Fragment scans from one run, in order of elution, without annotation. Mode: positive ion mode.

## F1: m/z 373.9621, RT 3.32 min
peak_mz,norm. int.
84.0794,12
136.0747,11
156.1083,12
181.0598,11
197.1012,12
212.9099,12
219.0874,11
230.9786,11
233.0982,11
243.0872,100
260.8852,11
273.1366,11
278.1066,11
298.1086,12
310.1767,12
311.2654,13
326.1083,10
371.9672,13

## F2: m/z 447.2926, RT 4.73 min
peak_mz,norm. int.
94.0639,13
143.0301,15
145.0987,12
167.0225,14
173.0148,12
177.0147,12
185.0243,12
219.0645,12
231.0970,12
234.9050,12
235.0939,15
243.1379,13
255.9742,14
271.2023,12
295.9646,12
310.1658,13
322.2186,13
447.2944,100

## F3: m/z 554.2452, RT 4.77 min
peak_mz,norm. int.
116.0997,18
130.0922,15
136.0052,17
139.0098,19
155.0917,16
175.0547,17
224.1359,15
253.1383,21
357.2069,15
378.9079,20
395.2507,23
413.2721,18
433.9098,15
481.3116,16
484.2642,16
518.2286,27
536.2372,40
554.2425,100

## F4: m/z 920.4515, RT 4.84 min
peak_mz,norm. int.
118.9964,67
158.0444,95
233.1138,64
279.2154,77
285.1256,79
320.0988,71
415.2299,68
520.2326,63
606.8210,77
634.9935,76
644.8292,62
683.0200,88
684.1321,100
791.1033,60
802.8938,60
803.2036,64
829.4822,73
906.6013,78

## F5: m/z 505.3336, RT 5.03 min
peak_mz,norm. int.
114.0589,10
231.9584,10
232.0402,8
248.1501,8
268.8954,10
278.2226,9
280.7549,8
295.0173,10
327.3874,12
329.9064,10
332.1270,9
337.1816,8
369.1279,9
381.1437,10
420.1734,8
442.1762,8
503.1318,8
505.3348,100

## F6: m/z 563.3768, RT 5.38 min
peak_mz,norm. int.
100.9486,15
193.0895,18
228.1088,16
234.1559,15
252.9837,16
279.1456,17
291.1214,16
301.1473,17
302.9300,15
342.2529,18
358.0984,16
364.1158,23
399.0344,15
434.4944,16
474.4551,17
520.1328,15
561.3599,16
563.3793,100

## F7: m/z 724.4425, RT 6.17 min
peak_mz,norm. int.
147.0688,10
184.0728,14
190.0521,9
234.8866,9
235.0511,9
266.1227,12
312.0836,9
339.7093,9
407.2364,10
437.1942,100
437.2803,9
438.1964,50
439.1970,13
451.2648,10
454.6747,10
521.6119,9
565.2740,10
594.3598,9

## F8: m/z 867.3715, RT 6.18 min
peak_mz,norm. int.
125.0855,4
126.9264,4
183.0046,4
184.0710,3
364.9738,4
375.2069,4
424.3613,4
447.1193,4
452.8350,4
453.1685,100
453.2252,5
453.2729,3
454.1708,30
454.2638,5
455.1732,14
455.2240,4
473.2207,4
511.1775,3

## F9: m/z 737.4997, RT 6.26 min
peak_mz,norm. int.
99.9880,12
118.0959,16
126.0521,15
138.0553,14
170.1945,15
184.0729,40
202.0522,14
278.2129,17
348.7705,17
351.1888,12
369.1853,14
437.1883,32
469.1482,12
564.2624,18
588.1191,19
685.0052,15
734.5677,13
737.4980,100

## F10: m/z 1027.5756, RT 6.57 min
peak_mz,norm. int.
186.0826,10
354.2823,9
361.2710,10
386.2756,9
484.2875,12
500.2822,8
500.9227,9
501.2831,12
502.2931,50
503.2913,13
521.3420,9
522.3433,10
523.3447,10
524.2747,42
525.2698,34
526.2874,100
527.2962,34
548.2735,8

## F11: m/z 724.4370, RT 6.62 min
peak_mz,norm. int.
104.1106,6
125.0032,6
144.0875,8
168.0618,7
183.8875,8
184.0740,100
185.0754,6
282.2796,7
313.2735,9
359.2159,9
375.1720,6
391.2397,7
531.2625,10
597.3583,6
605.6951,8
671.4009,7
696.4260,7
724.4385,11

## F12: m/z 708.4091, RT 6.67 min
peak_mz,norm. int.
143.0323,6
184.0741,100
198.0515,7
205.0842,7
227.1520,6
315.9829,7
343.0439,6
371.1562,6
376.1274,7
384.2474,6
396.1329,7
494.6788,6
506.8089,8
523.3064,6
530.9051,7
666.3014,7
691.3937,6
708.4017,11

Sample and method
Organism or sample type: Mus musculus
Instrument: maXis
This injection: method: extraction ethanol-water (9:1); C18 positive ESI; genotype: germ free; sex: female; extract: ethanol-water (9:1); health: healthy
Project: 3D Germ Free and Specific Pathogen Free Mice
